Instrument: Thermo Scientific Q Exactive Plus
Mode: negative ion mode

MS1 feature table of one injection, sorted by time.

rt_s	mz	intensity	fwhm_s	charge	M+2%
1031	101.934	9.0e4	20	-	-
1033	144.923	8.1e5	5	-	-
1033	169.026	4.6e5	13	-	-
1033	84.991	4.1e5	4	-	-
1033	145.052	1.6e5	2	-	-
1033	131.036	1.4e5	3	-	-
1033	151.997	1.2e5	7	1	-
1033	83.025	9.1e4	4	-	-
1033	173.979	9.7e4	22	-	-
1035	90.010	1.4e5	3	-	-
1035	116.025	1.3e5	3	-	-
1036	196.036	2.1e5	7	1	2
1037	106.041	1.3e5	2	-	-
1037	101.934	9.8e4	6	-	-
1038	621.437	5.8e5	6	1	9
1038	660.448	2.3e5	7	1	10
1038	116.921	1.7e5	7	-	-
1038	144.924	7.5e5	12	-	-
1038	99.926	1.3e5	24	-	-
1039	84.991	2.0e5	4	-	-
1039	90.010	1.1e5	1	-	-
1040	101.934	1.1e5	6	-	-
1040	84.991	3.1e5	2	-	-
1040	116.921	1.6e5	2	-	-
1044	106.041	9.3e5	3	1	-
1045	84.009	8.6e5	6	-	-
1046	691.563	2.3e5	9	1	13
1046	151.997	1.7e5	7	-	-
1046	101.981	1.2e5	5	-	-
1047	799.593	2.7e5	5	1	13
1047	760.581	1.8e5	4	1	9
1047	80.012	1.3e5	6	-	-
1048	191.008	7.9e5	40	1	1
1049	84.991	7.0e5	9	-	-
1049	116.921	1.2e5	4	-	-
1049	80.012	1.3e5	27	-	-
1051	144.923	6.1e5	3	-	-
1051	558.461	1.2e5	26	1	4
1051	653.548	6.6e5	7	1	10
1051	614.537	1.1e5	9	1	-
1052	90.010	2.8e5	2	-	-
1052	131.036	1.7e5	2	1	-
1052	145.052	1.2e5	2	-	-
1052	130.041	1.0e5	3	-	-
1052	89.015	9.4e4	2	-	-
1053	84.991	6.0e5	4	-	-
1054	84.009	9.0e5	2	-	-
1055	116.921	1.6e5	5	-	-
1055	84.991	7.6e5	5	-	-
1055	151.997	2.5e5	9	-	-
1055	101.981	1.3e5	14	-	-
1055	107.044	9.4e4	4	-	-
1058	557.458	3.1e5	26	-	-
1058	106.041	6.3e5	2	-	-
1059	116.921	1.8e5	4	-	-
1059	101.934	1.1e5	13	-	-
1061	145.052	9.7e4	3	-	-
1061	131.036	9.4e4	3	-	-
1061	84.991	7.2e5	6	-	-
1061	151.997	2.5e5	3	-	-
1062	116.921	1.7e5	2	-	-
1062	90.010	1.1e5	2	-	-
1063	84.991	6.8e5	4	-	-
1064	116.921	1.8e5	3	-	-
1065	84.991	6.7e5	2	-	-
1065	145.052	1.0e5	2	-	-
1066	84.009	8.2e5	2	-	-
1067	116.921	1.8e5	2	-	-
1067	99.926	1.5e5	27	1	-
1068	196.037	2.2e5	6	1	-
1068	106.041	1.3e5	4	-	-
1069	90.010	1.7e5	2	-	-
1069	131.036	1.1e5	2	-	-
1069	145.052	1.1e5	2	-	-
1070	84.991	6.0e5	2	-	-
1070	653.511	1.7e5	5	1	10
1074	84.009	8.9e5	2	-	-
1074	116.921	2.0e5	12	-	-
1074	90.010	1.3e5	3	-	-
1074	131.036	1.2e5	2	1	-
1074	145.052	1.2e5	2	1	-
1074	84.991	7.8e5	3	-	-
1074	130.041	9.0e4	6	-	-
1079	653.511	1.2e5	5	1	13
1079	90.010	1.1e5	4	-	-
1080	298.006	4.1e5	28	1	2
1080	142.968	2.1e5	3	-	-
1080	405.004	2.1e5	27	1	3
1080	145.984	1.5e5	28	-	-
1080	212.990	1.3e5	29	-	-
1080	151.997	5.0e5	21	-	-
1080	326.982	3.6e5	13	-	-
1080	173.979	3.4e5	26	1	-
1080	365.993	2.5e5	26	1	2
1080	394.970	2.3e5	7	-	-
1080	433.981	1.5e5	9	1	-
1081	219.984	3.6e5	32	-	-
1081	453.395	1.1e5	6	-	-
1081	251.922	1.1e5	10	-	-
1081	212.937	1.0e5	3	-	-
1082	98.939	9.2e5	3	-	-
1082	116.921	8.9e5	3	-	-
1082	102.932	5.5e5	3	-	-
1082	212.911	4.8e5	3	-	-
1082	168.987	4.3e5	3	-	-
1082	142.929	4.3e5	3	-	-
1082	93.009	3.9e5	3	-	-
1082	113.926	3.4e5	3	-	-
1082	135.971	3.4e5	4	-	-
1082	98.949	2.9e5	4	-	-
1082	139.945	2.5e5	3	-	-
1082	248.974	1.9e5	3	-	-
1082	304.962	1.7e5	3	-	-
1082	184.935	1.6e5	2	-	-
1082	109.934	1.4e5	2	-	-
1082	132.923	1.3e5	2	-	-
1082	372.949	1.3e5	3	-	-
1082	121.004	1.2e5	5	-	-
1083	104.954	9.4e5	2	-	-
1083	583.316	8.9e5	4	1	-
1083	119.947	8.0e5	3	-	-
1083	714.509	6.4e5	4	1	-
1083	794.534	6.3e5	4	1	-
1083	497.295	5.2e5	3	1	-
1083	760.542	4.7e5	3	1	-
1083	536.306	4.2e5	3	1	-
1083	96.960	4.1e5	36	-	-
1083	297.153	4.1e5	3	-	-
1083	588.467	4.1e5	3	1	-
1083	491.321	3.8e5	3	1	-
1083	509.292	3.3e5	5	1	-
1083	309.175	3.1e5	3	-	-
1083	141.968	3.0e5	4	-	-
1083	477.305	2.8e5	4	1	-
1083	256.998	2.8e5	3	-	-
1083	495.279	2.7e5	3	1	-
1083	762.558	2.6e5	3	1	-
1083	812.544	2.4e5	2	1	-
1083	337.206	2.1e5	3	-	-
1083	321.211	2.1e5	5	-	-
1083	736.520	2.0e5	3	1	-
1083	345.930	1.8e5	4	-	-
1083	163.898	1.7e5	8	-	-
1083	550.283	1.7e5	5	-	-
1083	513.290	1.7e5	3	-	-
1083	764.572	1.6e5	2	-	-
1083	552.301	1.6e5	3	-	-
1083	172.941	1.5e5	2	-	-
1083	122.976	1.5e5	3	-	-
1083	906.688	1.5e5	4	1	-
1083	433.346	1.4e5	4	-	-
1083	778.538	1.4e5	2	-	-
1083	837.532	1.4e5	3	-	-
1083	538.321	1.3e5	2	-	-
1083	119.908	1.3e5	2	-	-
1083	270.943	1.2e5	24	-	-
1083	353.201	1.2e5	3	-	-
1083	493.337	1.2e5	4	-	-
1083	381.232	1.1e5	4	-	-
1083	892.671	1.1e5	3	-	-
1083	547.271	1.1e5	4	-	-
1083	511.274	1.1e5	4	-	-
1083	495.315	1.0e5	4	-	-
1083	540.337	1.0e5	5	-	-
1083	493.264	9.4e4	4	-	-
1083	535.312	9.3e4	3	-	-
1083	527.306	9.2e4	3	-	-
1083	138.971	9.1e4	7	-	-
1083	522.326	8.9e4	3	-	-
1083	721.503	8.9e4	4	-	-
1083	355.959	7.6e5	3	-	-
1083	533.293	7.3e5	3	1	-
1083	367.907	7.3e5	3	-	-
1083	287.972	7.2e5	6	-	-
1083	187.942	7.2e5	9	-	-
1083	423.947	6.3e5	3	-	-
1083	493.294	4.9e5	3	1	-
1083	170.944	4.9e5	2	-	-
1083	491.934	4.6e5	3	-	-
1083	152.978	4.5e5	33	-	-
1083	333.938	4.4e5	3	-	-
1083	173.926	4.4e5	5	-	-
1083	240.929	4.1e5	3	-	-
1083	467.279	3.5e5	4	-	-
1083	332.922	3.5e5	4	-	-
1083	232.931	3.5e5	8	-	-
1083	601.280	3.3e5	3	-	-
1083	401.926	3.2e5	3	-	-
1083	123.902	3.0e5	4	-	-
1083	393.894	2.9e5	3	-	-
1083	559.922	2.8e5	6	-	-
1083	415.322	2.7e5	5	1	-
1083	469.914	2.7e5	2	-	-
1083	220.966	2.5e5	7	-	-
1083	265.951	2.4e5	4	-	-
1083	108.007	2.1e5	4	-	-
1083	325.907	2.0e5	4	-	-
1083	129.936	1.9e5	4	-	-
1083	229.938	1.7e5	7	-	-
1083	128.960	1.4e5	5	-	-
1083	549.288	1.4e5	4	-	-
1083	824.590	1.3e5	3	-	-
1083	923.561	1.2e5	3	-	-
1083	137.036	1.2e5	3	-	-
1083	188.942	9.3e4	5	-	-
1084	136.863	4.7e5	4	-	-
1084	362.876	3.3e5	5	1	-
1084	796.558	3.1e5	5	1	-
1084	258.916	2.8e5	3	-	-
1084	810.575	2.7e5	4	1	-
1084	483.273	2.2e5	5	-	-
1084	782.544	1.0e5	4	-	-
1084	98.907	9.7e4	5	-	-
1085	146.923	7.7e5	6	-	-
1085	155.874	2.8e5	6	-	-
1085	90.934	2.0e5	8	-	-
1085	157.872	1.5e5	3	-	-
1085	621.438	1.3e5	6	1	-
1085	338.859	1.2e5	16	-	-
1085	182.897	1.0e5	13	-	-
1085	342.855	9.8e4	3	-	-
1085	340.860	9.2e4	4	-	-
1086	126.881	5.1e5	6	-	-
1086	128.878	2.8e5	6	-	-
1086	172.868	2.7e5	6	-	-
1086	180.900	2.7e5	12	-	-
1086	390.871	2.6e5	8	1	-
1086	136.910	1.4e5	10	-	-
1087	92.928	3.7e5	3	-	-
1087	158.847	3.5e5	3	-	-
1087	136.895	2.2e5	4	-	-
1087	221.903	1.8e5	4	-	-
1087	182.900	1.3e5	4	-	-
1087	94.981	1.1e5	3	-	-
1087	169.834	9.7e4	3	-	-
1087	170.834	8.9e4	5	-	-
1087	215.869	7.7e5	8	-	-
1087	209.834	6.8e5	3	-	-
1087	125.873	5.7e5	5	-	-
1087	217.866	4.6e5	7	-	-
1087	244.851	4.5e5	3	-	-
1087	170.871	4.2e5	6	-	-
1087	246.848	3.9e5	3	-	-
1087	127.870	3.2e5	5	-	-
1087	166.833	1.2e5	3	-	-
1088	254.880	1.8e5	9	-	-
1088	165.892	1.6e5	8	-	-
1088	256.877	1.2e5	8	-	-
1088	167.889	9.9e4	9	-	-
1089	187.861	5.4e5	6	-	-
1089	189.858	3.3e5	7	-	-
1089	141.868	8.9e4	7	-	-
1090	101.981	3.4e5	13	-	-
1090	168.987	1.7e5	17	-	-
1090	197.890	1.4e5	13	-	-
1092	102.949	1.6e5	18	-	-
1092	146.939	8.0e5	21	1	-
1092	264.909	9.5e4	12	-	-
1093	206.973	3.3e5	21	-	-
1094	225.898	2.3e5	14	-	-
1094	207.919	1.6e5	28	-	-
1094	212.937	9.6e4	18	-	-
1095	117.929	3.2e5	24	-	-
1095	114.934	1.4e5	24	-	-
1095	185.950	1.2e5	14	-	-
1095	146.966	8.7e5	7	-	-
1098	178.978	3.6e5	35	-	-
1103	89.025	6.0e5	20	-	-
1105	146.966	9.6e5	8	-	-
1110	117.019	1.7e5	78	-	-
1116	195.811	1.4e5	30	-	-
1121	146.966	8.5e5	3	-	-
1125	146.966	8.8e5	40	-	-
1127	89.024	7.1e5	9	-	-
1132	89.024	7.2e5	6	-	-
1135	116.929	5.5e5	17	-	-
1151	89.025	6.5e5	2	-	-
1151	101.024	2.5e5	93	-	-
1153	116.929	4.0e5	18	-	-
1156	89.024	7.3e5	10	-	-
1156	91.004	1.4e5	76	-	-
1161	89.024	7.0e5	4	-	-
1162	87.009	1.3e5	95	1	-
1171	88.988	2.5e5	16	-	-
1171	116.929	3.2e5	14	-	-
1175	91.004	1.5e5	21	-	-
1185	117.019	1.6e5	25	-	-
1185	121.030	2.0e5	96	-	-
1188	116.929	2.6e5	5	-	-
1188	146.966	3.0e5	6	-	-
1188	117.019	1.7e5	6	-	-
1193	116.928	2.4e5	3	-	-
1196	89.024	6.6e5	3	-	-
1196	88.988	4.4e5	25	-	-
